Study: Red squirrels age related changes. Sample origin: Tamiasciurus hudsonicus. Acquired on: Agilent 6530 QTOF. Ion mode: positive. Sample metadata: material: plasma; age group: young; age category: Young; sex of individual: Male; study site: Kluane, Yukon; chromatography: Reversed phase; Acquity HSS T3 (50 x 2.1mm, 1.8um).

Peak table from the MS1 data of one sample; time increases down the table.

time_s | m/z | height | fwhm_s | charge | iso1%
30 | 140.999 | 1.1e4 | 3 | - | -
30 | 99.971 | 1.1e4 | 3 | - | -
30 | 101.966 | 4.0e3 | 4 | - | -
30 | 128.019 | 3.9e3 | 3 | - | -
30 | 66.019 | 2.9e3 | 3 | 1 | 12
30 | 98.962 | 2.1e3 | 3 | - | -
31 | 145.954 | 1.2e4 | 3 | - | -
31 | 114.988 | 3.3e3 | 3 | - | -
31 | 68.983 | 2.4e3 | 3 | - | -
31 | 147.952 | 2.1e3 | 3 | - | -
31 | 130.086 | 1.1e4 | 3 | - | -
31 | 146.165 | 1.1e4 | 4 | - | -
31 | 115.086 | 5.4e3 | 3 | - | -
31 | 223.989 | 4.5e3 | 3 | - | -
32 | 116.070 | 7.2e3 | 3 | - | -
32 | 64.016 | 5.1e3 | 3 | - | -
32 | 272.945 | 1.0e4 | 3 | - | -
32 | 408.921 | 8.5e3 | 2 | - | -
32 | 169.095 | 8.2e3 | 4 | 1 | 12
32 | 340.933 | 4.8e3 | 3 | - | -
32 | 177.061 | 4.5e3 | 4 | - | -
32 | 155.079 | 4.0e3 | 3 | - | -
32 | 161.128 | 3.7e3 | 5 | - | -
32 | 288.921 | 3.5e3 | 2 | - | -
33 | 327.052 | 9.5e3 | 3 | - | -
33 | 476.907 | 4.7e3 | 2 | - | -
33 | 680.869 | 4.4e3 | 2 | - | -
33 | 748.854 | 4.3e3 | 2 | - | -
33 | 612.881 | 4.1e3 | 2 | - | -
33 | 884.829 | 3.9e3 | 2 | - | -
33 | 463.026 | 3.9e3 | 2 | - | -
33 | 544.897 | 3.9e3 | 2 | - | -
33 | 816.841 | 3.7e3 | 2 | - | -
33 | 259.064 | 3.1e3 | 3 | - | -
33 | 952.819 | 3.0e3 | 2 | - | -
33 | 516.998 | 2.9e3 | 3 | - | -
33 | 156.078 | 2.6e3 | 4 | - | -
33 | 666.986 | 2.5e3 | 2 | - | -
33 | 424.894 | 2.3e3 | 3 | - | -
33 | 395.039 | 2.3e3 | 3 | - | -
33 | 449.011 | 2.1e3 | 3 | - | -
33 | 872.832 | 1.3e4 | 2 | - | -
33 | 668.869 | 9.0e3 | 2 | - | -
33 | 531.014 | 5.0e3 | 2 | - | -
33 | 941.319 | 4.5e3 | 2 | - | -
33 | 737.358 | 4.0e3 | 2 | - | -
33 | 599.002 | 2.8e3 | 3 | - | -
33 | 669.370 | 2.5e3 | 2 | - | -
33 | 245.048 | 2.1e3 | 3 | - | -
34 | 446.887 | 1.2e4 | 3 | - | -
34 | 378.901 | 9.9e3 | 3 | - | -
34 | 106.951 | 5.6e3 | 3 | - | -
34 | 174.938 | 5.6e3 | 3 | - | -
34 | 703.364 | 4.4e3 | 2 | - | -
34 | 310.914 | 3.7e3 | 3 | - | -
34 | 422.883 | 9.5e3 | 2 | - | -
34 | 354.894 | 7.5e3 | 2 | - | -
35 | 232.897 | 1.4e4 | 2 | - | -
35 | 342.869 | 1.1e4 | 2 | - | -
35 | 412.854 | 1.0e4 | 2 | - | -
35 | 478.843 | 9.5e3 | 2 | - | -
35 | 468.815 | 6.9e3 | 2 | - | -
35 | 606.786 | 6.6e3 | 2 | - | -
35 | 480.840 | 6.5e3 | 2 | - | -
35 | 536.802 | 6.5e3 | 2 | - | -
35 | 470.812 | 6.4e3 | 2 | - | -
35 | 538.800 | 6.0e3 | 2 | - | -
35 | 344.867 | 5.9e3 | 2 | - | -
35 | 234.895 | 4.8e3 | 2 | - | -
35 | 400.827 | 9.0e3 | 3 | - | -
35 | 402.825 | 9.0e3 | 3 | - | -
35 | 274.881 | 6.3e3 | 3 | - | -
35 | 460.782 | 6.2e3 | 2 | - | -
35 | 148.935 | 6.1e3 | 3 | - | -
35 | 183.110 | 5.9e3 | 2 | - | -
35 | 200.041 | 5.6e3 | 2 | - | -
35 | 276.879 | 4.4e3 | 3 | - | -
35 | 712.672 | 4.2e3 | 2 | - | -
35 | 150.932 | 2.2e3 | 3 | - | -
36 | 197.101 | 1.3e4 | 2 | - | -
36 | 392.795 | 9.6e3 | 2 | - | -
36 | 390.799 | 7.0e3 | 2 | - | -
36 | 450.754 | 6.4e3 | 2 | - | -
36 | 332.840 | 5.7e3 | 2 | - | -
36 | 334.837 | 5.5e3 | 2 | - | -
36 | 518.741 | 5.3e3 | 2 | - | -
36 | 394.792 | 4.6e3 | 2 | - | -
36 | 576.699 | 4.3e3 | 2 | - | -
36 | 210.888 | 3.8e3 | 2 | - | -
36 | 578.699 | 3.7e3 | 2 | - | -
36 | 462.780 | 3.3e3 | 2 | - | -
36 | 574.702 | 2.7e3 | 2 | - | -
36 | 224.864 | 2.6e3 | 2 | - | -
36 | 264.852 | 1.1e4 | 2 | - | -
36 | 266.849 | 1.0e4 | 2 | - | -
36 | 382.767 | 7.5e3 | 2 | - | -
36 | 324.807 | 6.2e3 | 2 | - | -
36 | 508.712 | 4.9e3 | 2 | - | -
37 | 716.663 | 2.1e3 | 3 | - | -
37 | 780.444 | 4.3e3 | 2 | - | -
37 | 844.586 | 4.1e3 | 2 | - | -
37 | 846.586 | 4.0e3 | 2 | - | -
37 | 842.595 | 2.6e3 | 3 | - | -
37 | 788.625 | 2.6e3 | 3 | - | -
37 | 786.631 | 2.3e3 | 3 | - | -
37 | 892.540 | 2.2e3 | 3 | - | -
38 | 498.818 | 2.4e3 | 3 | - | -
38 | 273.100 | 8.1e3 | 2 | - | -
38 | 220.045 | 6.3e3 | 2 | - | -
38 | 59.057 | 5.6e3 | 2 | - | -
39 | 166.032 | 5.6e3 | 2 | - | -
39 | 259.126 | 5.2e3 | 2 | - | -
39 | 325.091 | 4.9e3 | 2 | - | -
39 | 114.047 | 4.7e3 | 2 | - | -
41 | 174.044 | 3.4e3 | 3 | - | -
42 | 383.115 | 1.2e4 | 5 | - | -
42 | 378.925 | 2.1e3 | 5 | - | -
43 | 254.107 | 1.0e4 | 4 | 1 | 14
43 | 76.074 | 8.6e3 | 4 | - | -
43 | 179.000 | 6.3e3 | 8 | - | -
43 | 191.035 | 4.8e3 | 4 | - | -
43 | 198.860 | 3.0e3 | 4 | - | -
43 | 256.818 | 2.2e3 | 4 | - | -
43 | 65.005 | 3.7e3 | 4 | - | -
43 | 318.968 | 3.2e3 | 4 | - | -
43 | 198.086 | 2.9e3 | 4 | - | -
44 | 235.165 | 6.7e3 | 5 | - | -
44 | 95.009 | 5.2e3 | 4 | - | -
44 | 73.028 | 3.1e3 | 5 | - | -
44 | 361.055 | 2.2e3 | 5 | - | -
44 | 219.026 | 4.4e3 | 5 | - | -
44 | 123.046 | 2.6e3 | 4 | - | -
45 | 258.978 | 3.3e3 | 5 | - | -
45 | 439.040 | 2.9e3 | 4 | - | -
45 | 129.016 | 2.3e3 | 7 | - | -
47 | 148.983 | 2.4e3 | 4 | - | -
48 | 236.149 | 5.5e3 | 6 | - | -
48 | 125.986 | 3.3e3 | 6 | - | -
48 | 172.974 | 2.1e3 | 3 | - | -
49 | 157.010 | 3.8e3 | 7 | - | -
49 | 258.124 | 2.7e3 | 6 | - | -
49 | 175.114 | 4.0e3 | 14 | - | -
51 | 308.103 | 3.7e3 | 7 | - | -
52 | 141.071 | 2.2e3 | 7 | - | -
52 | 170.078 | 3.0e3 | 5 | - | -
52 | 142.940 | 2.5e3 | 10 | - | -
53 | 162.055 | 4.6e3 | 3 | 1 | 21
53 | 254.119 | 1.3e4 | 6 | 1 | 17
53 | 55.055 | 1.1e4 | 7 | - | -
53 | 923.012 | 2.3e3 | 30 | - | -
54 | 219.097 | 1.1e4 | 5 | 1 | 13
54 | 155.040 | 6.6e3 | 7 | - | -
54 | 115.051 | 3.5e3 | 9 | - | -
55 | 217.070 | 6.3e3 | 6 | - | -
56 | 189.123 | 5.6e3 | 6 | - | -
56 | 259.092 | 4.7e3 | 4 | 1 | 17
56 | 74.024 | 5.2e3 | 7 | - | -
56 | 139.049 | 4.5e3 | 7 | - | -
56 | 267.060 | 4.4e3 | 7 | - | -
57 | 245.077 | 4.2e3 | 7 | - | -
58 | 266.121 | 7.7e3 | 5 | - | -
58 | 171.059 | 2.2e3 | 8 | - | -
58 | 204.062 | 1.2e4 | 8 | - | -
58 | 173.042 | 7.1e3 | 7 | - | -
58 | 184.084 | 4.7e3 | 10 | - | -
58 | 181.001 | 3.3e3 | 9 | - | -
58 | 145.038 | 2.4e3 | 4 | - | -
59 | 205.030 | 1.3e4 | 13 | - | -
59 | 158.116 | 2.8e3 | 5 | - | -
59 | 172.041 | 8.5e3 | 15 | - | -
59 | 113.031 | 4.6e3 | 14 | - | -
59 | 102.055 | 4.0e3 | 7 | - | -
59 | 185.985 | 3.7e3 | 15 | - | -
60 | 233.982 | 9.3e3 | 12 | - | -
60 | 286.096 | 7.8e3 | 5 | 1 | 20
60 | 91.039 | 7.0e3 | 11 | - | -
60 | 110.013 | 5.6e3 | 13 | - | -
60 | 123.045 | 5.2e3 | 5 | - | -
60 | 63.044 | 4.2e3 | 11 | - | -
60 | 247.141 | 2.5e3 | 4 | - | -
60 | 65.006 | 5.0e3 | 6 | - | -
60 | 56.050 | 4.9e3 | 5 | - | -
60 | 143.067 | 2.8e3 | 9 | - | -
60 | 305.207 | 2.3e3 | 4 | - | -
61 | 95.011 | 8.4e3 | 7 | - | -
61 | 219.020 | 3.8e3 | 15 | - | -
61 | 119.018 | 1.2e4 | 7 | - | -
61 | 161.010 | 4.1e3 | 8 | - | -
61 | 73.029 | 3.7e3 | 6 | - | -
61 | 55.018 | 2.2e3 | 5 | - | -
61 | 164.091 | 2.1e3 | 8 | - | -
62 | 157.047 | 7.4e3 | 7 | - | -
62 | 71.050 | 2.7e3 | 6 | - | -
62 | 168.097 | 2.6e3 | 7 | - | -
62 | 280.136 | 2.2e3 | 5 | - | -
62 | 263.196 | 5.6e3 | 9 | 1 | 17
62 | 148.104 | 5.5e3 | 5 | - | -
62 | 116.105 | 4.4e3 | 7 | - | -
62 | 233.010 | 2.6e3 | 5 | - | -
63 | 128.107 | 4.2e3 | 8 | - | -
